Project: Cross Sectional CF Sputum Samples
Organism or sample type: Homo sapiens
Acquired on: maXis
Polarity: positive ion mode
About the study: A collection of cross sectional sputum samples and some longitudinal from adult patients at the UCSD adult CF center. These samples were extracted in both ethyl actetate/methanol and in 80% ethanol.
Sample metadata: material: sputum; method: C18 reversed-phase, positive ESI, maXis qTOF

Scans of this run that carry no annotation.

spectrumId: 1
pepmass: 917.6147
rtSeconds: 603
mzs: [415.1720, 416.1757, 471.2374, 527.2985, 528.3024, 563.2220, 581.2371, 619.2944, 637.2990, 638.2985]
intensities: [66, 31, 100, 73, 29, 34, 69, 35, 22, 25]

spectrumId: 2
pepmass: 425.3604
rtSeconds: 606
mzs: [123.1450, 147.1247, 172.0894, 176.9820, 184.8907, 188.9189, 189.0063, 231.0591, 231.1286, 425.3595]
intensities: [6, 6, 7, 7, 14, 7, 6, 6, 6, 100]

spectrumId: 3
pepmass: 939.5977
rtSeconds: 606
mzs: [472.2316, 527.3090, 528.3113, 529.2978, 638.3140, 676.3540, 694.3734, 750.4424, 751.4306, 939.5969]
intensities: [25, 24, 30, 18, 38, 17, 17, 17, 16, 100]

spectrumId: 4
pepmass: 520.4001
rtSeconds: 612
mzs: [176.0655, 184.0720, 237.2186, 250.1415, 270.2793, 270.3175, 289.2025, 296.1483, 408.2768, 520.3998]
intensities: [40, 55, 32, 81, 70, 44, 34, 100, 37, 53]

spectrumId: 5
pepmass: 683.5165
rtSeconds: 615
mzs: [251.0906, 269.1009, 280.1570, 288.1244, 290.1361, 306.1420, 308.1483, 325.1661, 326.1608, 519.3680]
intensities: [67, 20, 29, 19, 23, 21, 100, 22, 23, 23]

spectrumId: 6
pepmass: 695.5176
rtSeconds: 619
mzs: [251.0899, 256.1313, 274.1419, 284.1411, 302.1349, 303.1330, 320.1480, 321.1510, 376.2085, 506.3391]
intensities: [9, 27, 22, 10, 31, 19, 100, 23, 17, 9]

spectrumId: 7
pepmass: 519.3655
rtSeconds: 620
mzs: [158.9654, 165.1584, 270.2778, 270.3111, 380.4046, 407.2392, 408.2426, 409.2320, 517.3564, 519.3644]
intensities: [4, 5, 6, 6, 7, 27, 7, 6, 6, 100]

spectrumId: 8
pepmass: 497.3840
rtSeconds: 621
mzs: [109.0650, 137.0577, 153.0511, 181.0490, 182.0525, 211.0461, 383.2226, 494.5659, 495.3383, 495.5703]
intensities: [28, 12, 13, 32, 9, 7, 9, 100, 14, 76]

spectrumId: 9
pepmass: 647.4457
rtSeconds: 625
mzs: [94.0715, 111.0608, 216.9188, 253.0736, 279.0784, 413.1919, 423.1986, 469.3115, 535.3225, 647.4495]
intensities: [16, 14, 14, 25, 15, 14, 30, 14, 31, 100]

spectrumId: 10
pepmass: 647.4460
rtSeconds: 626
mzs: [134.0208, 151.1027, 158.9708, 164.9268, 216.9182, 264.8553, 503.3794, 535.3217, 536.3231, 647.4479]
intensities: [13, 11, 12, 11, 17, 12, 12, 35, 19, 100]

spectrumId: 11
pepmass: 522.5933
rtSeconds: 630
mzs: [135.0051, 200.9432, 227.9567, 385.0634, 450.7621, 515.0478, 519.3677, 520.3700, 520.5823, 522.5898]
intensities: [16, 11, 11, 11, 11, 11, 29, 28, 27, 100]

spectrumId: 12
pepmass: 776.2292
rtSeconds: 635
mzs: [184.0729, 185.0765, 299.0533, 355.0706, 356.0751, 359.0259, 361.2680, 371.1029, 445.1190, 773.6115]
intensities: [100, 19, 20, 31, 17, 28, 20, 31, 19, 17]

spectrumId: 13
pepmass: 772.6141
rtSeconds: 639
mzs: [120.9643, 125.0067, 175.0349, 184.0730, 185.0751, 207.8946, 288.2993, 328.7720, 709.5172, 729.4785]
intensities: [25, 20, 14, 100, 22, 13, 13, 19, 14, 13]

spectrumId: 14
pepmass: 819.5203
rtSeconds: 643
mzs: [175.1328, 221.1384, 243.0869, 283.1193, 323.1128, 640.5549, 759.5134, 816.5562, 817.5616, 819.5201]
intensities: [18, 19, 17, 31, 37, 21, 18, 70, 38, 100]

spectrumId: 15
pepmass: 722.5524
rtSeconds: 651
mzs: [81.0112, 109.0989, 184.0770, 246.1499, 279.0800, 336.1483, 361.2718, 491.8565, 623.3837, 722.5577]
intensities: [12, 12, 13, 21, 12, 19, 14, 17, 14, 100]

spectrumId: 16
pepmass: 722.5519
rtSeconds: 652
mzs: [129.0849, 184.0733, 264.1121, 279.0926, 328.9423, 357.0984, 373.8416, 520.9522, 643.4810, 722.5531]
intensities: [14, 11, 10, 12, 10, 10, 10, 11, 11, 100]

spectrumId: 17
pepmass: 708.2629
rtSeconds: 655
mzs: [189.0084, 216.9230, 278.1898, 317.0275, 647.4293, 667.2371, 668.2369, 669.2374, 670.2329, 671.2090]
intensities: [14, 16, 24, 22, 18, 100, 67, 43, 29, 16]

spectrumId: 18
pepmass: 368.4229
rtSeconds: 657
mzs: [104.0075, 130.1550, 134.0229, 162.0203, 175.1479, 207.1127, 213.1118, 242.8721, 282.2889, 368.4218]
intensities: [8, 12, 10, 10, 9, 8, 9, 7, 10, 100]

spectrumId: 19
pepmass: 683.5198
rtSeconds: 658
mzs: [311.2994, 347.0722, 495.2583, 551.3286, 552.3399, 607.3849, 608.4009, 609.3983, 664.4407, 681.5844]
intensities: [39, 42, 100, 43, 50, 61, 56, 56, 49, 40]

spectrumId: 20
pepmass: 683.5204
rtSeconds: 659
mzs: [82.9460, 166.1130, 168.0350, 227.9572, 495.2659, 551.3366, 552.3356, 607.3896, 608.3940, 669.2361]
intensities: [27, 25, 29, 24, 100, 49, 35, 40, 40, 34]

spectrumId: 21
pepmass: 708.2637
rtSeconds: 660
mzs: [436.2616, 648.4573, 663.4546, 664.4597, 667.2441, 668.2404, 669.2381, 670.2278, 685.2390, 708.2595]
intensities: [15, 17, 37, 21, 100, 41, 53, 24, 17, 40]

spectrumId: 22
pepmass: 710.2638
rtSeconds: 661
mzs: [317.0410, 667.2359, 668.2413, 669.2365, 670.2449, 671.2203, 685.2347, 685.2648, 686.2489, 708.2735]
intensities: [8, 100, 43, 47, 24, 13, 9, 19, 8, 12]

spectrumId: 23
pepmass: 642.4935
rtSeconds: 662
mzs: [181.0492, 193.0455, 207.0631, 209.0782, 213.0750, 231.0843, 253.0712, 254.0686, 309.1349, 535.3240]
intensities: [43, 16, 20, 21, 100, 17, 33, 17, 32, 16]

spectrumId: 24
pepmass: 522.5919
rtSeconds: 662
mzs: [132.9850, 223.9495, 225.1500, 239.2401, 270.3101, 295.0948, 337.1044, 375.2072, 381.3935, 522.5936]
intensities: [14, 13, 15, 13, 18, 13, 13, 13, 13, 100]

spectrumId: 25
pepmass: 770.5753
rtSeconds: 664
mzs: [89.0729, 184.0733, 185.0798, 263.0871, 269.1011, 307.0842, 346.7863, 381.1576, 404.7303, 768.5825]
intensities: [13, 100, 11, 13, 25, 12, 10, 13, 11, 12]

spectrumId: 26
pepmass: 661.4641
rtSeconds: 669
mzs: [178.0969, 198.8634, 225.0750, 226.0737, 244.0920, 337.1959, 549.3435, 550.3410, 601.4492, 661.4644]
intensities: [12, 22, 20, 14, 12, 12, 38, 26, 22, 100]

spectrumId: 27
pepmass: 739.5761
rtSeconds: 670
mzs: [251.0907, 262.1428, 262.1848, 269.1010, 270.9859, 288.1268, 306.1351, 308.1481, 309.1491, 326.1571]
intensities: [41, 20, 16, 66, 14, 18, 21, 100, 32, 38]

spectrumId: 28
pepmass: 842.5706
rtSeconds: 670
mzs: [111.0968, 226.9534, 254.0494, 296.0713, 298.1066, 309.1352, 359.9704, 364.1785, 372.8315, 842.5703]
intensities: [16, 17, 17, 18, 16, 19, 15, 23, 16, 100]

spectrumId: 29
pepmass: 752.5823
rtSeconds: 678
mzs: [253.0678, 256.1320, 274.1464, 292.1535, 302.1396, 320.1484, 321.1510, 338.1604, 361.2652, 450.2920]
intensities: [14, 8, 12, 11, 6, 100, 27, 16, 7, 8]

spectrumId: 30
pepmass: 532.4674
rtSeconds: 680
mzs: [96.9236, 149.0447, 201.0759, 262.2533, 280.2597, 281.0479, 299.0638, 344.9732, 415.0338, 532.4689]
intensities: [26, 30, 29, 50, 31, 47, 100, 51, 33, 53]

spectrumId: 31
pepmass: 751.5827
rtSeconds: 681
mzs: [200.8564, 226.9489, 253.0684, 274.1460, 292.1544, 302.1391, 320.1511, 321.1525, 338.1626, 748.5305]
intensities: [13, 15, 15, 23, 14, 28, 100, 22, 15, 29]

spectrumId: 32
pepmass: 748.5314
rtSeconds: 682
mzs: [133.0838, 184.0730, 216.9179, 226.9541, 228.1400, 233.0271, 251.0919, 320.1480, 321.1549, 748.5344]
intensities: [19, 28, 16, 20, 19, 16, 13, 100, 19, 22]

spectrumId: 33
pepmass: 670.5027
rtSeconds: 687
mzs: [261.1649, 276.1222, 277.1289, 302.1642, 337.2405, 371.2143, 446.2477, 558.3720, 602.8792, 670.4995]
intensities: [13, 12, 12, 12, 14, 18, 21, 21, 12, 100]

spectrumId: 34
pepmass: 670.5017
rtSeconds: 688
mzs: [129.0939, 181.0457, 204.1430, 239.0926, 446.2543, 447.2565, 558.3811, 559.3812, 646.2017, 670.4987]
intensities: [10, 9, 8, 8, 9, 8, 20, 16, 8, 100]

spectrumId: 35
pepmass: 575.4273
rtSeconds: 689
mzs: [120.0821, 132.9964, 158.9558, 337.0166, 351.1780, 435.7786, 463.3061, 464.3035, 465.3047, 575.4268]
intensities: [6, 6, 6, 7, 10, 6, 10, 8, 8, 100]

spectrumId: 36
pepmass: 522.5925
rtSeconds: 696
mzs: [82.9456, 158.9631, 198.8544, 218.9119, 261.0543, 270.3131, 289.1538, 462.1643, 520.5788, 522.5900]
intensities: [11, 32, 11, 11, 12, 12, 11, 11, 11, 100]

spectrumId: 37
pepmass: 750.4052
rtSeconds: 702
mzs: [146.9796, 184.2156, 226.9492, 255.2292, 391.2619, 445.8625, 709.3832, 710.3806, 711.3830, 712.3807]
intensities: [14, 13, 12, 13, 16, 12, 100, 44, 43, 18]

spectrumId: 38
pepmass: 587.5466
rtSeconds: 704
mzs: [90.9778, 108.0957, 196.8581, 265.1738, 280.9549, 292.1704, 339.2974, 459.3170, 474.3116, 587.5438]
intensities: [8, 11, 9, 9, 11, 9, 8, 9, 10, 100]

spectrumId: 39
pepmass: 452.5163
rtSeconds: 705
mzs: [80.9482, 132.9871, 214.2454, 267.2578, 271.2341, 312.0598, 369.1434, 373.7409, 414.3003, 452.5164]
intensities: [14, 12, 12, 10, 15, 14, 11, 11, 12, 100]

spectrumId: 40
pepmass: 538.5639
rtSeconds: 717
mzs: [122.9815, 176.0651, 281.2958, 282.2785, 283.2861, 295.8967, 299.3032, 438.4805, 483.5401, 536.5777]
intensities: [17, 20, 18, 100, 22, 19, 32, 16, 16, 79]

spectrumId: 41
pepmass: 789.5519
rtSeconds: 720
mzs: [124.0918, 184.0732, 216.9198, 226.9486, 235.0942, 353.1571, 354.1678, 786.5530, 786.6038, 789.5524]
intensities: [17, 29, 25, 24, 30, 19, 19, 18, 25, 100]

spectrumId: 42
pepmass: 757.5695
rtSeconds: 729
mzs: [107.8953, 139.1339, 167.0566, 184.0724, 216.9216, 300.0672, 359.0192, 504.0933, 515.3809, 757.5637]
intensities: [17, 19, 24, 50, 19, 18, 18, 17, 17, 100]

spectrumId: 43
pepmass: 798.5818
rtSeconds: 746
mzs: [80.9589, 101.0588, 226.9450, 327.1467, 332.0351, 560.4984, 677.5488, 687.4630, 785.6202, 798.5817]
intensities: [16, 15, 22, 17, 18, 17, 17, 15, 15, 100]

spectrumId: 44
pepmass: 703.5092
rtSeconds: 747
mzs: [181.0493, 184.0745, 235.0608, 253.0663, 286.1442, 479.2569, 591.3831, 592.3854, 593.3901, 703.5095]
intensities: [5, 4, 3, 4, 3, 3, 9, 6, 3, 100]

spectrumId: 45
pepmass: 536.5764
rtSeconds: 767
mzs: [94.0716, 184.8933, 207.9951, 216.9162, 253.2638, 264.2679, 278.7899, 282.2785, 284.2913, 536.5761]
intensities: [10, 10, 10, 11, 11, 14, 10, 29, 20, 100]

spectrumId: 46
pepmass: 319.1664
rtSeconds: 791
mzs: [151.0907, 173.1008, 212.1021, 213.1128, 236.1062, 237.1137, 238.1034, 263.1051, 278.1370, 319.1660]
intensities: [10, 11, 23, 26, 11, 36, 15, 9, 14, 100]
